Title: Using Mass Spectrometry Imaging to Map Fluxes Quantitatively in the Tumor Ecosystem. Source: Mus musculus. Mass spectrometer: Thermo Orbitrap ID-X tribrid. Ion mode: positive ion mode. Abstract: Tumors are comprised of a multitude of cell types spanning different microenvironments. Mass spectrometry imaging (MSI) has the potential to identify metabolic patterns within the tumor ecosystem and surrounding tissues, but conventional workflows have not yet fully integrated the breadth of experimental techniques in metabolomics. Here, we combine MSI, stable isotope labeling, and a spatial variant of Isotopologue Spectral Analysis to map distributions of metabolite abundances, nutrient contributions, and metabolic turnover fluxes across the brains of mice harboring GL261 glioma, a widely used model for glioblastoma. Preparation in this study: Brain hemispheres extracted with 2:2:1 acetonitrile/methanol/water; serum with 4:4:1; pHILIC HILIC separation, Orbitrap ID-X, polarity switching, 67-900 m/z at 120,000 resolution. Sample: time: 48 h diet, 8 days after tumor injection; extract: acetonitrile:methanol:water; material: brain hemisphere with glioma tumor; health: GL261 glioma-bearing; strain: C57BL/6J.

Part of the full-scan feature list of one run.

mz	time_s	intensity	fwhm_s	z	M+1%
565.096	418	8.1e4	11	1	26
180.116	418	8.0e4	9	-	-
113.071	418	7.6e4	9	-	-
560.079	418	6.9e4	11	1	26
163.090	418	6.9e4	9	-	-
70.065	418	6.9e4	9	-	-
115.087	418	5.9e4	7	1	11
114.074	418	4.3e4	7	-	-
181.120	418	3.9e4	7	-	-
570.113	418	3.6e4	11	1	51
116.071	418	2.9e4	9	-	-
568.106	418	2.3e4	11	-	-
179.111	418	2.2e4	11	-	-
198.085	418	2.2e4	11	-	-
564.093	418	2.1e4	9	-	-
162.084	418	2.0e4	11	-	-
563.089	418	1.9e4	9	-	-
569.109	418	1.8e4	9	-	-
572.119	418	1.5e4	13	-	-
114.055	418	1.5e4	9	-	-
114.091	418	1.3e4	21	-	-
115.078	418	1.3e4	9	-	-
182.123	418	1.3e4	9	-	-
103.131	418	1.2e4	18	-	-
70.065	418	1.1e4	17	-	-
72.072	418	9.3e3	9	-	-
71.068	418	9.0e3	7	-	-
116.081	418	8.2e3	9	-	-
141.066	418	7.5e3	7	-	-
86.051	418	7.5e3	17	-	-
126.055	418	6.5e3	35	-	-
96.044	418	6.4e3	24	-	-
158.092	418	5.7e3	9	-	-
108.068	418	5.4e3	70	-	-
582.061	418	5.1e3	7	-	-
172.116	418	5.0e3	33	-	-
91.029	420	8.7e4	29	1	7
157.011	420	2.7e4	7	-	-
166.086	420	1.1e4	7	-	-
139.052	420	9.6e3	15	-	-
284.053	420	9.4e3	13	-	-
165.097	420	8.2e3	11	-	-
292.080	420	7.6e3	17	-	-
95.060	420	7.3e3	7	-	-
132.102	420	7.2e3	26	-	-
290.073	420	7.1e3	9	-	-
636.091	420	6.2e3	8	-	-
97.076	420	5.3e3	22	-	-
637.156	420	5.2e3	9	-	-
665.582	420	5.0e3	15	-	-
619.126	421	8.4e4	11	-	-
623.139	421	6.8e4	11	1	64
618.123	421	6.6e4	11	-	-
615.113	421	6.1e4	11	-	-
614.109	421	5.7e4	11	-	-
212.113	421	5.5e4	11	-	-
282.156	421	5.2e4	9	-	-
210.107	421	5.2e4	13	-	-
280.149	421	4.9e4	9	-	-
281.153	421	4.3e4	9	-	-
204.087	421	4.2e4	13	-	-
613.106	421	3.9e4	11	-	-
279.146	421	3.5e4	9	-	-
608.089	421	3.1e4	9	1	36
209.103	421	2.5e4	13	-	-
211.110	421	2.2e4	13	-	-
612.103	421	1.9e4	9	-	-
206.093	421	1.6e4	11	-	-
277.139	421	1.6e4	9	-	-
203.086	421	1.5e4	131	-	-
611.099	421	1.4e4	13	-	-
207.097	421	1.3e4	13	-	-
610.096	421	1.3e4	9	-	-
643.115	421	1.1e4	9	-	-
205.090	421	1.1e4	9	-	-
642.111	421	1.0e4	9	-	-
644.118	421	9.9e3	8	-	-
638.098	421	9.7e3	9	-	-
641.108	421	9.6e3	8	-	-
188.070	421	8.4e3	105	-	-
639.101	421	8.2e3	8	-	-
157.080	421	6.3e3	19	-	-
640.104	421	6.1e3	8	-	-
637.094	421	5.9e3	8	-	-
88.111	423	3.1e4	19	-	-
140.056	423	2.6e4	8	-	-
212.043	423	1.8e4	11	-	-
158.154	423	1.7e4	35	-	-
132.057	423	1.6e4	8	-	-
278.143	423	1.5e4	9	-	-
241.031	423	1.5e4	17	-	-
208.100	423	1.3e4	11	-	-
166.086	423	1.2e4	11	-	-
304.294	423	1.1e4	24	-	-
336.140	423	9.7e3	8	-	-
262.139	423	7.0e3	9	-	-
376.053	423	4.7e3	8	-	-
349.054	425	8.4e4	9	1	18
354.071	425	6.2e4	9	-	-
355.074	425	4.8e4	9	-	-
356.078	425	3.7e4	11	-	-
353.068	425	2.5e4	9	-	-
357.081	425	2.5e4	11	-	-
358.085	425	1.4e4	9	-	-
194.103	425	1.4e4	11	-	-
145.078	425	1.2e4	8	-	-
615.155	425	9.5e3	8	-	-
371.036	425	8.0e3	9	-	-
106.052	425	7.3e3	13	-	-
142.063	425	7.0e3	6	-	-
623.181	425	6.2e3	8	-	-
624.184	425	5.1e3	9	-	-
154.123	425	4.5e3	28	-	-
101.061	425	4.2e3	13	-	-
630.205	425	4.0e3	9	-	-
189.086	425	3.4e3	32	-	-
142.025	427	3.9e4	11	-	-
137.044	427	2.9e4	8	-	-
105.045	427	2.8e4	120	-	-
241.129	427	2.8e4	13	1	19
173.478	427	2.0e4	15	-	-
352.064	427	1.8e4	9	-	-
192.096	427	1.2e4	11	-	-
245.143	427	9.6e3	9	-	-
143.072	427	9.0e3	9	-	-
720.112	427	7.6e3	8	1	54
223.119	427	7.4e3	11	-	-
138.055	427	7.3e3	13	-	-
191.093	427	7.3e3	9	-	-
193.100	427	6.9e3	11	-	-
245.042	427	6.4e3	8	-	-
244.139	427	5.7e3	9	-	-
490.073	427	5.5e3	9	-	-
144.065	427	5.4e3	34	-	-
715.094	427	5.2e3	9	-	-
476.827	427	4.8e3	19	-	-
116.037	427	4.3e3	47	-	-
125.071	427	4.2e3	103	-	-
91.029	429	8.6e4	63	-	-
164.008	429	1.8e4	9	-	-
459.903	431	4.9e4	13	1	9
98.984	431	3.0e4	13	-	-
502.945	431	1.5e4	11	-	-
196.961	431	8.9e3	9	-	-
337.980	431	7.9e3	9	-	-
240.003	431	7.4e3	7	-	-
103.075	431	7.0e3	15	-	-
116.011	431	6.8e3	7	-	-
433.887	431	6.7e3	11	-	-
106.052	431	6.3e3	7	-	-
239.153	431	6.3e3	9	-	-
160.097	431	5.6e3	39	-	-
172.071	431	4.9e3	11	-	-
118.123	431	4.7e3	36	-	-
600.922	431	4.3e3	9	-	-
556.793	431	4.0e3	11	-	-
146.980	433	6.3e4	224	1	5
336.894	433	5.6e4	17	-	-
416.861	433	5.4e4	11	-	-
283.045	433	5.0e4	11	1	16
136.062	433	4.3e4	84	-	-
232.129	433	3.5e4	11	1	8
379.936	433	3.4e4	17	-	-
121.966	433	2.5e4	63	-	-
104.037	433	2.5e4	131	-	-
138.091	433	2.1e4	38	-	-
90.091	433	1.6e4	13	-	-
574.073	433	1.3e4	9	-	-
123.964	433	1.3e4	26	-	-
121.086	433	1.1e4	19	-	-
438.842	433	1.0e4	13	-	-
116.071	433	8.3e3	7	-	-
599.836	433	7.7e3	15	-	-
481.885	433	7.2e3	13	-	-
654.771	433	6.6e3	13	-	-
571.062	433	6.6e3	7	-	-
514.837	433	6.4e3	17	-	-
87.054	433	5.9e3	11	-	-
120.966	433	5.7e3	15	-	-
151.096	433	5.2e3	21	-	-
240.156	433	5.0e3	7	-	-
241.159	433	4.8e3	7	-	-
282.118	433	4.4e3	7	-	-
531.864	433	4.4e3	7	-	-
215.102	433	4.1e3	7	-	-
127.087	433	3.1e3	24	-	-
436.064	435	8.7e4	11	1	42
432.050	435	8.7e4	11	-	-
431.047	435	6.6e4	11	-	-
569.056	435	2.3e4	9	-	-
93.040	435	1.4e4	13	-	-
103.131	435	1.2e4	17	-	-
576.079	435	1.0e4	7	1	42
575.076	435	9.7e3	9	-	-
238.149	435	7.5e3	9	-	-
655.857	435	6.6e3	9	-	-
247.129	435	6.5e3	9	-	-
103.956	435	6.4e3	17	-	-
261.985	435	6.2e3	15	-	-
97.028	435	5.3e3	11	-	-
573.069	435	5.2e3	7	-	-
455.035	435	4.9e3	11	-	-
288.138	435	4.9e3	7	-	-
384.150	435	4.1e3	11	-	-
519.869	435	4.0e3	13	-	-
212.092	436	7.1e4	13	-	-
338.084	436	2.5e4	11	-	-
335.074	436	2.1e4	9	-	-
331.083	436	1.7e4	24	-	-
358.876	436	1.4e4	20	-	-
450.019	436	9.0e3	13	-	-
102.045	436	8.1e3	9	-	-
114.057	436	6.2e3	7	-	-
113.054	436	6.0e3	17	-	-
639.125	436	4.3e3	9	-	-
317.990	436	4.1e3	13	-	-
112.051	438	2.7e4	26	-	-
132.057	438	1.3e4	20	-	-
86.096	438	9.8e3	9	-	-
328.073	438	7.3e3	22	-	-
115.061	438	6.8e3	21	-	-
89.060	438	6.4e3	32	-	-
131.053	438	6.3e3	13	-	-
89.115	438	6.1e3	37	-	-
130.086	438	5.8e3	44	-	-
147.121	438	5.6e3	15	-	-
305.027	438	5.0e3	20	-	-
221.077	438	4.3e3	9	-	-
195.088	438	3.1e3	28	-	-
152.082	438	2.7e3	13	-	-
173.477	440	2.2e4	19	-	-
156.075	440	2.1e4	26	-	-
158.154	440	1.4e4	9	-	-
146.117	440	1.1e4	11	-	-
145.134	440	9.5e3	35	-	-
116.070	440	8.4e3	7	-	-
87.044	440	7.7e3	13	-	-
418.843	440	7.5e3	9	-	-
422.979	440	6.7e3	20	-	-
439.903	440	5.2e3	20	-	-
193.143	440	3.2e3	26	-	-
233.915	440	3.0e3	32	-	-
159.113	440	2.8e3	28	-	-
148.124	442	7.2e4	13	1	4
213.098	442	4.7e4	55	1	11
312.104	442	4.2e4	17	-	-
198.097	442	3.8e4	9	-	-
338.076	442	3.6e4	9	-	-
341.086	442	3.0e4	9	-	-
214.091	442	2.7e4	34	-	-
308.091	442	2.5e4	34	-	-
299.970	442	1.9e4	22	-	-
150.086	442	1.8e4	9	-	-
120.066	442	1.7e4	27	-	-
148.060	442	1.5e4	9	-	-
124.087	442	1.5e4	9	-	-
256.928	442	1.3e4	22	-	-
108.084	442	1.3e4	13	-	-
401.918	442	1.3e4	13	-	-
157.080	442	1.2e4	7	-	-
216.086	442	1.1e4	9	-	-
396.861	442	1.0e4	20	-	-
237.127	442	9.2e3	7	-	-
95.060	442	9.0e3	28	-	-
278.910	442	8.6e3	13	-	-
321.952	442	7.8e3	13	-	-
380.858	442	7.7e3	15	-	-
142.948	442	7.1e3	15	-	-
84.044	442	6.5e3	13	-	-
86.060	442	5.9e3	11	-	-
88.076	442	5.8e3	13	-	-
734.570	442	5.2e3	22	-	-
74.060	442	4.7e3	9	-	-
149.064	442	4.4e3	13	-	-
129.066	442	4.2e3	45	-	-
313.108	444	5.1e4	17	-	-
383.116	444	4.9e4	11	1	15
262.051	444	4.7e4	30	1	9
233.113	444	4.2e4	9	1	13
311.101	444	3.6e4	32	-	-
310.098	444	2.9e4	17	-	-
445.161	444	2.6e4	7	-	-
314.111	444	2.0e4	34	-	-
212.090	444	2.0e4	20	1	16
442.151	444	1.8e4	7	-	-
446.164	444	1.8e4	7	-	-
444.157	444	1.7e4	9	-	-
443.154	444	1.3e4	7	-	-
447.167	444	1.3e4	7	-	-
315.115	444	1.3e4	17	-	-
148.122	444	1.3e4	9	-	-
316.895	444	1.3e4	9	-	-
104.069	444	1.3e4	40	-	-
309.094	444	1.2e4	36	-	-
440.144	444	1.2e4	7	-	-
441.147	444	1.1e4	7	-	-
289.039	444	1.1e4	9	-	-
209.073	444	7.9e3	7	-	-
316.904	444	7.4e3	19	-	-
220.004	444	6.6e3	24	-	-
219.027	444	5.9e3	9	-	-
236.123	444	5.3e3	7	-	-
82.048	444	4.9e3	74	-	-
312.099	444	4.8e3	11	-	-
152.071	444	4.1e3	51	-	-
356.887	444	3.9e3	11	-	-
481.116	444	3.7e3	13	-	-
731.606	444	3.6e3	32	-	-
179.048	444	2.7e3	17	-	-
81.044	446	3.1e4	15	-	-
158.154	446	1.6e4	13	-	-
304.294	446	9.4e3	34	-	-
277.053	446	6.0e3	13	-	-
249.046	446	5.4e3	9	-	-
111.055	446	4.8e3	13	-	-
171.113	448	7.2e4	120	1	11
170.092	448	3.0e4	27	-	-
190.107	448	2.0e4	15	-	-
151.070	448	1.6e4	17	-	-
139.988	448	1.5e4	9	-	-
148.060	448	1.4e4	13	-	-
124.087	448	1.3e4	13	-	-
562.155	448	1.3e4	11	-	-
89.051	448	1.0e4	11	-	-
87.044	448	8.5e3	23	-	-
86.051	448	8.4e3	9	-	-
84.044	448	7.2e3	13	-	-
118.086	448	7.1e3	15	-	-
450.078	448	5.7e3	8	-	-
89.115	448	5.7e3	11	-	-
182.190	448	5.3e3	15	-	-
162.076	448	5.0e3	19	-	-
389.134	448	4.6e3	11	-	-
285.121	448	4.0e3	17	-	-
447.068	449	5.6e4	9	1	15
324.059	449	5.0e4	11	1	12
152.093	449	3.3e4	19	-	-
134.063	449	3.0e4	11	-	-
133.060	449	2.9e4	15	-	-
151.090	449	2.7e4	9	-	-
149.083	449	2.1e4	17	-	-
454.091	449	2.0e4	11	-	-
268.104	449	2.0e4	114	-	-
153.077	449	1.9e4	11	-	-
453.088	449	1.8e4	9	-	-
455.095	449	1.8e4	9	-	-
133.080	449	1.7e4	10	-	-
330.079	449	1.7e4	11	-	-
108.084	449	1.7e4	8	-	-
118.061	449	1.7e4	8	-	-
130.050	449	1.6e4	42	-	-
332.086	449	1.6e4	22	-	-
152.074	449	1.6e4	8	-	-
452.085	449	1.4e4	8	-	-
107.081	449	1.4e4	6	-	-
456.098	449	1.3e4	11	-	-
150.067	449	1.3e4	19	-	-
329.076	449	1.2e4	22	-	-
333.089	449	9.9e3	22	-	-
131.053	449	8.9e3	10	-	-
159.076	449	8.8e3	15	-	-
74.096	449	8.7e3	17	-	-
346.041	449	8.4e3	8	-	-
116.071	449	8.4e3	21	-	-
300.892	449	8.2e3	17	-	-
87.054	449	8.0e3	13	-	-
451.081	449	7.9e3	9	-	-
88.058	449	7.9e3	13	-	-
191.066	449	7.2e3	8	-	-
106.077	449	7.0e3	24	-	-
102.055	449	6.5e3	29	-	-
262.140	449	6.5e3	15	-	-
148.080	449	6.2e3	10	-	-
90.073	449	5.9e3	25	-	-
327.069	449	5.2e3	13	-	-
469.049	449	4.3e3	8	-	-
206.055	449	3.0e3	15	-	-
137.055	449	2.6e3	9	-	-
110.070	451	4.2e4	15	-	-
95.060	451	1.4e4	13	-	-
144.101	451	1.1e4	10	-	-
639.176	451	9.7e3	12	1	63
631.150	451	8.5e3	10	-	-
123.100	451	8.3e3	13	-	-
304.161	451	5.6e3	10	-	-
338.886	451	5.0e3	17	-	-
262.907	451	3.4e3	10	-	-
214.253	451	3.2e3	13	-	-
404.161	453	3.9e4	13	-	-
405.165	453	3.9e4	13	-	-
406.168	453	3.7e4	13	-	-
399.145	453	3.4e4	13	1	31
407.171	453	2.5e4	13	-	-
403.158	453	1.9e4	13	-	-
408.175	453	1.5e4	12	-	-
233.145	453	1.3e4	8	-	-
103.131	453	1.3e4	21	-	-
90.091	453	1.2e4	21	-	-
226.029	453	1.2e4	8	-	-
401.151	453	1.1e4	12	-	-
